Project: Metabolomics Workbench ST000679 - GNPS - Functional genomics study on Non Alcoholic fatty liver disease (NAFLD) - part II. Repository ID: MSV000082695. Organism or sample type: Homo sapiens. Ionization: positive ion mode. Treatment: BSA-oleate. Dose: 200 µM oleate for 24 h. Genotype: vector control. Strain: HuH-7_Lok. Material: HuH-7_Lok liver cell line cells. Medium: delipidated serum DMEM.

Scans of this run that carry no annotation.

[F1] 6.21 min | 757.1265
124.9984 (2), 184.0721 (100), 185.0755 (11), 695.4645 (3), 696.4519 (2), 721.4614 (2), 722.4869 (2), 732.5540 (16), 733.5451 (5), 733.5678 (4), 734.5487 (2), 754.5319 (15), 755.5175 (4), 755.5495 (9)

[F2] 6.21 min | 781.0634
146.9803 (16), 184.0720 (17), 575.4954 (24), 576.5095 (9), 591.5404 (3), 597.4841 (91), 598.4902 (43), 721.4792 (100), 722.4755 (56), 758.5645 (6), 759.5712 (8), 760.5618 (4), 779.0786 (3)

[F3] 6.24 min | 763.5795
184.0733 (9), 185.0760 (4), 186.0774 (5), 187.0796 (2), 577.5190 (1), 578.5222 (11), 604.5400 (1), 622.4825 (3), 622.5253 (2), 623.5027 (20), 720.4738 (2), 746.5797 (3), 758.5720 (3), 763.5822 (100)

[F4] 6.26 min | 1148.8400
184.0732 (7), 721.4699 (5), 746.5551 (7), 746.5927 (7), 747.5823 (5), 758.5668 (100), 759.5692 (33), 759.6078 (3), 768.5397 (4), 780.5568 (75), 781.5568 (35), 782.5712 (4), 784.5831 (4), 1148.8302 (56)

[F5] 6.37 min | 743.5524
184.0726 (21), 313.2710 (3), 314.2760 (5), 315.2800 (3), 316.2815 (1), 599.4996 (2), 600.5040 (23), 601.5087 (22), 602.5133 (100)

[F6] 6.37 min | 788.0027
124.9991 (4), 184.0727 (100), 185.0754 (35), 186.0763 (26), 187.0815 (3), 603.5369 (9)

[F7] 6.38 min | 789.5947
184.0711 (7), 185.0752 (3), 186.0779 (3), 187.0798 (2), 219.1734 (4), 603.5203 (1), 603.5461 (2), 604.5361 (19), 648.5107 (4), 649.5132 (41), 746.4762 (2), 772.5892 (1), 787.0861 (1), 789.5947 (100)

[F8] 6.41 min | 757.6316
125.0000 (2), 184.0732 (100), 185.0775 (3), 574.4774 (2), 574.5060 (2), 616.5242 (5), 698.4617 (1), 698.4835 (2), 746.5765 (3), 755.1984 (2), 755.2450 (2)

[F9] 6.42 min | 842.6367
184.0728 (11), 784.5837 (100), 842.6342 (22)

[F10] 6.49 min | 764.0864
124.9984 (3), 164.0058 (4), 184.0710 (18), 185.0741 (7), 214.0805 (4), 578.5309 (7), 579.5319 (97), 601.5041 (14), 601.5264 (8), 623.5014 (100), 625.5220 (6), 721.4628 (9), 721.4916 (8), 756.5407 (5)

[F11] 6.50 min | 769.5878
339.2884 (3), 340.2923 (5), 341.2963 (4), 342.3012 (2), 579.5343 (4), 580.5378 (34), 625.5206 (2), 626.5194 (25), 627.5248 (20), 628.5289 (100), 752.5520 (3)

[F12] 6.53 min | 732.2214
125.0000 (2), 184.0732 (100), 185.0762 (8), 590.5236 (1), 591.5278 (3), 714.5952 (2)

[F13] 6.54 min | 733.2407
124.9988 (2), 184.0731 (100), 185.0759 (19), 186.0778 (4), 592.5237 (3)

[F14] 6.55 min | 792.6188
184.0725 (12), 365.3040 (4), 605.5598 (1), 606.5560 (2), 607.5575 (9), 651.5334 (100), 734.5682 (41), 784.5841 (2)

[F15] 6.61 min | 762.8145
86.0977 (3), 125.0000 (8), 184.0726 (100), 185.0753 (58), 186.0771 (34), 497.3409 (3), 498.3441 (2), 579.5274 (2), 760.1583 (14)

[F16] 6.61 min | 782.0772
146.9818 (6), 184.0734 (38), 185.0778 (4), 467.2477 (3), 577.5164 (20), 599.5024 (42), 723.4955 (51), 760.5836 (83), 761.5865 (100), 762.5969 (62)

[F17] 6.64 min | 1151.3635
184.0739 (7), 577.5026 (1), 599.4902 (2), 723.4674 (2), 723.4993 (4), 748.5540 (1), 748.5893 (2), 760.5818 (100), 761.5916 (12), 761.6246 (1), 774.5963 (4), 782.5685 (89), 783.5663 (18), 1151.3590 (44)

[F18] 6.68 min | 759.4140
184.0733 (100), 185.0774 (13)

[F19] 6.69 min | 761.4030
86.0979 (3), 125.0002 (6), 184.0734 (100), 185.0759 (43), 496.3396 (2), 497.3434 (2), 578.5232 (2), 759.1573 (13)

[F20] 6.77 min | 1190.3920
184.0736 (6), 625.4986 (3), 625.5242 (3), 749.5040 (8), 774.5684 (2), 774.6033 (9), 786.6001 (76), 787.6017 (11), 787.6457 (2), 799.5994 (3), 808.5820 (100), 809.5875 (13), 810.5887 (3), 1190.4005 (18)

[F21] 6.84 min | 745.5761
184.0737 (3), 265.2532 (2), 266.2569 (1), 602.6141 (1), 603.5355 (14), 604.5383 (100)

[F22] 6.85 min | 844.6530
184.0730 (12), 703.5762 (1), 786.6022 (100), 844.6551 (22)

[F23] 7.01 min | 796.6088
184.0736 (5), 365.3055 (2), 366.3091 (3), 367.3149 (4), 368.3235 (3), 369.3271 (2), 607.5688 (1), 627.5349 (1), 653.5497 (10), 654.5540 (17), 655.5563 (100), 794.0438 (1)

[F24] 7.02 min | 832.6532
184.0732 (13), 405.3368 (2), 604.5418 (4), 649.5148 (5), 677.5618 (1), 691.5645 (27), 745.5543 (3), 773.5054 (4), 774.6003 (100)

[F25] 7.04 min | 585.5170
285.2363 (5), 287.2463 (5), 311.2557 (16), 312.2621 (38), 313.2635 (50), 314.2666 (22), 340.2887 (7), 341.2979 (6), 342.2941 (3), 548.4719 (5), 549.4730 (8), 550.4775 (100), 568.4952 (7), 585.5195 (68)

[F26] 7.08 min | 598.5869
59.0629 (16), 287.2496 (1), 299.2652 (5), 329.3051 (12), 335.2869 (7), 563.4896 (20), 563.5215 (12), 581.4938 (2), 598.5844 (100)

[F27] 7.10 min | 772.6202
184.0726 (5), 629.5489 (10), 630.5540 (16), 631.5568 (100)

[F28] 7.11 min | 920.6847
184.0720 (10), 264.2665 (8), 265.2731 (5), 577.5807 (12), 578.5688 (8), 578.5878 (7), 734.6146 (6), 735.6230 (11), 789.5975 (9), 860.5601 (10), 862.6318 (76), 902.6604 (16), 902.6960 (25), 920.6929 (100)

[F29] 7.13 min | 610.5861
59.0632 (2), 310.2498 (2), 311.2585 (18), 312.2625 (35), 313.2650 (22), 337.2722 (12), 338.2773 (25), 339.2807 (22), 340.2923 (3), 341.2972 (3), 573.4827 (2), 574.4906 (2), 575.4927 (100), 593.5026 (22)

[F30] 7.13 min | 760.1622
125.0000 (2), 184.0734 (100), 185.0760 (6), 617.5568 (2), 618.5530 (9), 619.5582 (14), 758.2014 (2)

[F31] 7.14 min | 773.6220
184.0725 (15), 185.0762 (2), 341.2951 (1), 575.5581 (1), 629.5552 (3), 630.5540 (20), 631.5589 (19), 632.5601 (100), 755.6087 (1)

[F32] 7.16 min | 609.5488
263.2369 (2), 264.2411 (2), 283.2262 (2), 309.2420 (3), 310.2464 (3), 311.2593 (40), 312.2619 (40), 337.2744 (27), 338.2774 (36), 339.2903 (5), 340.2933 (7), 573.4846 (2), 574.4911 (100), 592.5013 (29)

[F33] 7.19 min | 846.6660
184.0731 (10), 705.5818 (1), 788.6144 (100), 846.6643 (23)

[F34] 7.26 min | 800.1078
184.0725 (100), 313.2714 (9), 339.2895 (83), 603.5322 (96), 621.5453 (28), 627.5311 (13), 628.5312 (9), 658.5799 (33), 659.5731 (17), 751.5228 (14), 752.5265 (11), 788.6157 (99), 789.6187 (88), 800.1057 (34)

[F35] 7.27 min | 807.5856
184.0725 (12), 504.3473 (24), 506.3594 (17), 579.5361 (100), 622.5831 (6), 624.5686 (24), 666.5320 (12), 666.5650 (8), 667.5668 (9), 720.5554 (70), 748.5579 (45), 789.6223 (12), 789.6622 (9), 798.5687 (11)

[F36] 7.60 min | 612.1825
311.2579 (20), 312.2620 (31), 313.2683 (21), 314.2777 (10), 315.2810 (5), 337.2727 (4), 338.2773 (7), 339.2893 (36), 340.2934 (56), 341.2962 (32), 575.4990 (4), 576.5070 (35), 577.5096 (100), 595.5197 (10)

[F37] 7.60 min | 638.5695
312.2593 (5), 313.2678 (5), 314.2775 (2), 315.2780 (2), 337.2762 (6), 338.2796 (13), 339.2847 (18), 340.2914 (13), 341.2982 (10), 366.3041 (3), 367.3114 (4), 603.5247 (52), 621.5377 (12), 638.5651 (100)

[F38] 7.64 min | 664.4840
327.0782 (2), 328.0813 (1), 383.1382 (5), 384.1420 (4), 439.2026 (10), 440.2066 (16), 495.2660 (28), 496.2686 (61), 551.3288 (17), 552.3317 (71), 607.3914 (13), 608.3943 (100), 662.3402 (2)

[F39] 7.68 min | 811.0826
184.0743 (71), 185.0768 (7), 626.5886 (10), 627.5319 (6), 627.5830 (62), 628.5901 (9), 630.6176 (43), 648.6301 (45), 649.6214 (8), 649.6426 (7), 669.5792 (29), 670.5835 (16), 751.5806 (100), 752.5854 (27)

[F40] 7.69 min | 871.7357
184.0736 (15), 686.6124 (1), 813.6841 (100), 871.7280 (25)

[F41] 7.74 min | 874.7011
184.0730 (8), 575.5053 (2), 603.5373 (1), 733.6073 (11), 816.6472 (100), 874.6895 (41)

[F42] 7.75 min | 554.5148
107.0748 (2), 207.2120 (2), 264.2700 (2), 265.2717 (2), 273.2555 (14), 291.2677 (26), 335.2939 (100), 337.3085 (2), 379.3156 (2), 397.3324 (18), 399.3604 (2), 536.5246 (2), 537.4835 (55), 554.5124 (88)

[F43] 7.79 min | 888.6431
184.0730 (2), 610.5452 (1), 683.6141 (1), 705.5778 (9), 829.5704 (10), 830.6638 (14), 888.6454 (100)

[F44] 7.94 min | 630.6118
236.2309 (1), 252.2685 (3), 262.2563 (1), 264.2673 (35), 282.2804 (7), 577.5164 (1), 600.6078 (2), 612.6127 (8), 613.5627 (1), 628.6031 (1), 630.6161 (100)

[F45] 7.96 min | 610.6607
237.2206 (1), 263.2376 (1), 309.2408 (3), 311.2580 (35), 313.2732 (24), 326.3125 (3), 337.2765 (8), 339.2887 (61), 341.3027 (11), 354.3360 (3), 575.5014 (100), 577.5214 (7), 592.5910 (5), 593.5167 (7)

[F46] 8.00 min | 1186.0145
590.5222 (1), 591.4976 (29), 601.5481 (2), 602.5283 (3), 617.5093 (100), 618.5177 (1), 876.1113 (2), 1186.0262 (37)

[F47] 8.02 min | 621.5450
224.2370 (3), 236.2375 (29), 237.2410 (21), 254.2486 (5), 255.2509 (4), 264.2692 (3), 265.2578 (7), 339.2899 (75), 529.4978 (3), 573.5780 (4), 585.5800 (14), 602.5846 (2), 603.5802 (100), 621.5497 (64)

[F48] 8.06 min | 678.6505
59.0636 (10), 197.0816 (4), 339.2895 (6), 340.2923 (8), 341.2955 (5), 377.3036 (4), 378.3097 (8), 379.2968 (10), 381.2998 (7), 601.5182 (5), 643.5559 (17), 661.4739 (5), 661.5630 (24), 678.6445 (100)

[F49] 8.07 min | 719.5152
184.0754 (1), 321.2102 (32), 347.2258 (1), 377.2364 (4), 395.2441 (1), 578.5196 (5), 599.4706 (1), 603.4769 (1), 604.5416 (4), 659.4904 (40), 719.5179 (100)

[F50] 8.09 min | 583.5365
109.1019 (2), 253.2571 (1), 299.2520 (5), 311.2563 (5), 313.2719 (39), 314.2899 (3), 327.2912 (37), 341.3008 (8), 563.7156 (1), 565.5239 (100), 565.5594 (3), 566.5676 (1), 583.5320 (7)

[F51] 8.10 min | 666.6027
339.2876 (6), 340.2928 (10), 341.2985 (8), 342.3113 (1), 343.3124 (2), 344.3077 (1), 365.3082 (5), 366.3084 (9), 367.3113 (8), 610.3995 (2), 631.5597 (44), 648.6364 (2), 649.5642 (12), 666.6005 (100)

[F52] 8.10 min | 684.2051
147.0630 (1), 207.0319 (2), 221.0837 (4), 223.0614 (1), 267.0010 (2), 281.0514 (3), 295.1041 (1), 341.0184 (15), 355.0710 (10), 400.9886 (2), 429.0879 (29), 489.0642 (1), 667.1668 (1), 684.2035 (100)

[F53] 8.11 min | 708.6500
88.0768 (3), 88.1131 (32), 310.2155 (2), 321.2128 (3), 322.2183 (2), 551.3281 (5), 607.4011 (8), 648.4803 (9), 663.4471 (6), 663.4739 (3), 673.5620 (2), 691.4846 (2), 691.6193 (2), 708.6492 (100)

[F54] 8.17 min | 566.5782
221.2298 (2), 264.2712 (4), 267.2705 (2), 282.2838 (7), 282.3178 (35), 282.3417 (3), 284.2943 (10), 300.3193 (4), 418.3264 (2), 465.3898 (2), 531.4461 (2), 548.5701 (30), 548.6199 (3), 566.5840 (100)

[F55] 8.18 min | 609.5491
250.2526 (16), 251.2547 (14), 264.2682 (6), 265.2653 (6), 279.2881 (4), 313.2766 (7), 327.2888 (42), 339.2894 (32), 353.3040 (6), 355.3196 (4), 573.5715 (9), 573.6024 (4), 591.5382 (100), 591.5877 (90)

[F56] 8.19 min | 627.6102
313.2725 (5), 314.2765 (5), 327.2897 (22), 328.2933 (24), 339.2896 (21), 340.2933 (24), 341.3052 (1), 342.3075 (1), 353.3059 (4), 354.3086 (5), 356.3262 (2), 591.5357 (2), 592.5381 (100), 610.5492 (9)

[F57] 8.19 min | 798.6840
184.0720 (2), 250.2516 (13), 264.2678 (8), 268.2665 (1), 391.2786 (2), 391.2975 (1), 588.6089 (2), 600.6079 (11), 602.6231 (2), 618.6159 (39), 636.6302 (7), 657.5841 (4), 780.6675 (100), 798.6746 (87)

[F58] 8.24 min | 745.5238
321.2090 (12), 345.2150 (4), 347.2263 (42), 373.2401 (13), 403.2537 (9), 429.2703 (3), 603.5292 (3), 604.5390 (35), 628.6178 (3), 630.5475 (6), 685.5085 (100), 728.5318 (2)

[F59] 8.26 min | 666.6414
313.2742 (6), 314.2778 (9), 315.2791 (5), 339.2873 (6), 340.2931 (11), 341.2994 (9), 365.3005 (5), 366.3069 (5), 367.3050 (8), 392.3239 (7), 393.3265 (6), 631.5568 (100), 648.6275 (6), 649.5673 (23)

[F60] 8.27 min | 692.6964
59.0628 (32), 339.2901 (19), 340.2924 (31), 341.2944 (17), 366.3072 (11), 391.3227 (11), 392.3238 (23), 393.3309 (18), 413.2668 (21), 414.2696 (31), 577.5178 (28), 616.6082 (11), 657.5720 (91), 675.5812 (100)

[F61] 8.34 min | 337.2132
59.0625 (100), 59.0829 (1), 109.0972 (2), 194.0983 (4), 201.0400 (1), 236.1248 (1), 254.1433 (2), 254.1528 (2), 279.0954 (3), 337.2125 (61)

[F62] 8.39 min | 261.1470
98.9771 (100), 99.9791 (48), 140.0019 (9), 158.9997 (36), 159.0362 (48), 160.0122 (10), 160.0336 (10), 160.0416 (15), 177.0733 (20), 191.1048 (16), 201.0531 (60), 215.0566 (11), 243.1462 (24), 261.1507 (28)

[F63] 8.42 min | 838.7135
184.0719 (9), 264.2660 (9), 290.2838 (4), 292.3022 (8), 479.3773 (7), 603.5327 (5), 640.6400 (6), 653.5552 (7), 655.6158 (5), 658.6512 (44), 676.6584 (5), 697.6036 (6), 779.6017 (10), 820.6965 (100)

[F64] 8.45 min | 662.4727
271.2437 (7), 289.2493 (15), 313.2850 (6), 328.2891 (7), 339.2881 (78), 341.3030 (19), 363.2852 (12), 363.3002 (6), 626.6245 (13), 627.5184 (13), 627.5398 (19), 644.5621 (16), 644.6285 (100), 645.5494 (35)

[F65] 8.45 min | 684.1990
207.0349 (4), 221.0869 (8), 266.9969 (3), 341.0150 (16), 355.0613 (2), 355.0744 (7), 382.2952 (6), 383.3000 (4), 384.3020 (5), 429.0880 (28), 606.5765 (3), 666.4688 (3), 666.6515 (5), 684.2033 (100)

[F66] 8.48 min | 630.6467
236.2378 (2), 252.2688 (17), 264.2683 (100), 282.2794 (28), 366.3741 (2), 595.5562 (2), 600.6071 (13), 612.6074 (47), 628.6038 (4)

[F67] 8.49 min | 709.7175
59.0624 (29), 88.1130 (100), 604.5991 (75), 622.6027 (13), 631.6100 (9), 632.5912 (13), 632.6319 (15), 649.5027 (11), 650.6241 (9), 664.4556 (10), 670.6111 (32), 674.5922 (30), 692.5880 (11), 692.6148 (9)

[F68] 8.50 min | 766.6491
119.0279 (4), 339.2910 (3), 465.3582 (2), 467.3739 (18), 493.3879 (18), 577.5208 (17), 605.5446 (2), 625.5209 (24), 631.6250 (2), 684.5568 (4), 731.5983 (4), 749.5994 (3), 749.6238 (3), 766.6485 (100)

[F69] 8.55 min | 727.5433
368.3382 (1), 449.3594 (3), 586.5018 (1), 629.5444 (3), 629.5633 (2), 645.5417 (65), 645.6198 (3), 659.5483 (3), 667.5211 (3), 667.5357 (2), 669.5489 (4), 686.4487 (12), 709.5724 (1), 727.5518 (100)

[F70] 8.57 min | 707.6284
59.0633 (49), 381.3013 (40), 382.3020 (48), 407.3159 (36), 408.3167 (65), 409.3302 (51), 410.3336 (58), 436.3497 (14), 601.5178 (10), 602.5202 (100), 630.5536 (38), 630.6163 (13), 644.6387 (11), 690.5682 (24)

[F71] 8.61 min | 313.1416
57.0700 (5), 65.0422 (5), 81.0715 (3), 85.1073 (4), 88.1151 (3), 91.0554 (80), 121.0234 (3), 149.0214 (100), 205.0868 (29), 239.0684 (5), 271.9449 (4), 295.2722 (5), 296.1997 (8), 296.2395 (6)

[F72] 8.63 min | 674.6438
250.2550 (1), 262.2551 (8), 264.2702 (1), 273.2604 (1), 280.2627 (2), 290.2853 (8), 292.2997 (1), 308.2958 (1), 626.6335 (2), 638.6260 (7), 656.6354 (60), 674.6354 (100)

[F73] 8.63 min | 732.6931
59.0632 (8), 184.0728 (100), 409.3387 (5), 491.4293 (6), 591.6126 (5), 631.6207 (5), 672.6288 (6), 674.6458 (6), 683.5213 (5), 697.5965 (17), 715.5259 (8), 715.6091 (17), 730.2354 (7), 732.6977 (75)

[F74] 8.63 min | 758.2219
147.0663 (2), 184.0741 (9), 207.0314 (1), 221.0853 (3), 267.0010 (1), 281.0503 (14), 341.0201 (5), 355.0728 (5), 415.0379 (5), 429.0887 (7), 475.0046 (1), 503.1082 (12), 673.6278 (2), 758.2208 (100)

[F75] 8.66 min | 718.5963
311.2581 (8), 337.2741 (5), 339.2896 (82), 345.3119 (13), 365.3103 (3), 393.3347 (3), 395.3197 (6), 419.3520 (73), 421.3678 (9), 447.3831 (10), 577.5226 (6), 603.5328 (8), 683.5967 (98), 701.6064 (100)

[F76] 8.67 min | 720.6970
59.0623 (6), 339.2899 (3), 340.2924 (5), 341.2975 (2), 419.3571 (2), 420.3533 (5), 421.3600 (4), 423.3622 (6), 579.5322 (2), 605.5583 (2), 644.6327 (3), 685.6016 (14), 703.6143 (16), 720.6901 (100)

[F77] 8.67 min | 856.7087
184.0741 (3), 545.4598 (2), 573.4803 (3), 575.5010 (2), 587.4662 (2), 658.6542 (2), 676.6615 (4), 715.6548 (27), 761.5002 (3), 773.5347 (2), 796.5413 (2), 821.6729 (10), 838.7086 (8), 856.6984 (100)

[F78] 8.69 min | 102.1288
57.0729 (1), 58.0678 (6), 59.9010 (1), 60.0472 (78), 60.0831 (29), 61.0688 (1), 72.0831 (1), 74.0978 (3), 84.0816 (3), 102.1280 (100)

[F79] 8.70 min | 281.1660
57.0731 (1), 94.0351 (1), 121.0277 (3), 122.0320 (3), 123.0340 (3), 149.0222 (53), 150.0262 (79), 151.0279 (100), 205.0843 (4), 206.0893 (8), 207.0905 (19), 220.9794 (1), 239.1494 (1), 281.1646 (24)

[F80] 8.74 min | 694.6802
341.3035 (22), 342.3076 (40), 343.3102 (21), 391.3214 (13), 392.3238 (35), 393.3265 (24), 395.3142 (53), 409.3325 (11), 423.3486 (15), 579.5331 (39), 589.5183 (11), 603.5332 (18), 659.5861 (100), 677.5959 (63)

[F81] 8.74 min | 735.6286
59.0640 (9), 88.1132 (6), 184.0699 (10), 250.2562 (2), 610.2549 (2), 618.6238 (7), 630.5956 (2), 630.6242 (7), 648.6378 (3), 676.6396 (3), 677.6533 (3), 718.6150 (9), 723.6089 (2), 735.6266 (100)

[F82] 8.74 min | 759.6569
59.0630 (76), 97.0735 (8), 184.0716 (100), 185.0759 (18), 281.0568 (12), 618.5823 (23), 618.6179 (9), 618.6330 (15), 618.6583 (16), 658.5950 (10), 658.6403 (17), 699.4856 (8), 699.5715 (13), 699.6087 (15)

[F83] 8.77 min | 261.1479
98.9755 (100), 99.9800 (16), 140.0057 (66), 141.0000 (76), 141.0352 (19), 142.0352 (13), 158.9954 (20), 159.0337 (27), 160.0052 (67), 160.0313 (26), 177.0678 (14), 201.0592 (8), 201.0767 (23), 201.0883 (8)

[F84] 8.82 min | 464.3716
59.0672 (2), 74.0982 (100), 88.1193 (2), 186.1639 (4), 223.0657 (6), 326.9813 (4), 343.0121 (18), 343.0291 (4), 431.0950 (4), 447.1071 (25), 447.1281 (3), 447.1485 (4)

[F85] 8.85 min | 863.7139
545.4531 (9), 546.4606 (19), 547.4689 (15), 548.4732 (29), 550.4816 (4), 573.4841 (20), 574.4907 (52), 575.5010 (14), 576.5037 (32), 602.5277 (7), 604.5348 (4), 810.7001 (8), 828.7163 (100), 846.7271 (22)

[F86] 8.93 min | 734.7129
59.0631 (8), 184.0721 (22), 409.3314 (9), 435.3474 (21), 437.3596 (22), 463.3775 (64), 491.4074 (31), 519.4392 (25), 547.4702 (49), 573.4825 (13), 601.5183 (9), 633.6412 (12), 717.6120 (9), 734.7066 (100)

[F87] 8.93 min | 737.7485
59.0621 (1), 88.1133 (28), 264.2674 (4), 550.4777 (1), 614.6226 (2), 632.6312 (21), 650.6410 (7), 702.5861 (2), 720.5142 (2), 737.7485 (100)

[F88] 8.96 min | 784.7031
184.0730 (19), 313.2729 (10), 409.3231 (3), 493.4251 (13), 495.4409 (3), 521.4517 (2), 523.4689 (13), 537.4825 (2), 551.5024 (100), 699.5894 (10), 699.6273 (2), 726.6112 (3), 767.6675 (8), 784.6948 (43)

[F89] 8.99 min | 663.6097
307.1218 (2), 327.0730 (2), 381.3172 (5), 383.1365 (8), 383.3329 (16), 439.2020 (23), 495.2654 (86), 548.4727 (2), 551.3261 (88), 607.3884 (100), 628.5344 (2), 645.6113 (2), 645.6486 (2), 646.5369 (2)

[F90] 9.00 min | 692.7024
59.0634 (8), 301.1419 (14), 302.1458 (11), 339.2881 (2), 341.3030 (5), 369.3344 (12), 413.2656 (33), 414.2690 (47), 423.3883 (2), 577.5162 (20), 657.5839 (15), 674.6757 (16), 675.5909 (4), 692.6989 (100)

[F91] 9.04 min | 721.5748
311.2576 (3), 312.2592 (3), 339.2890 (5), 340.2925 (4), 397.2771 (5), 421.3688 (4), 422.3734 (6), 423.3843 (3), 424.3862 (3), 449.3982 (4), 450.4053 (6), 686.6151 (100), 704.6229 (18), 721.5755 (27)
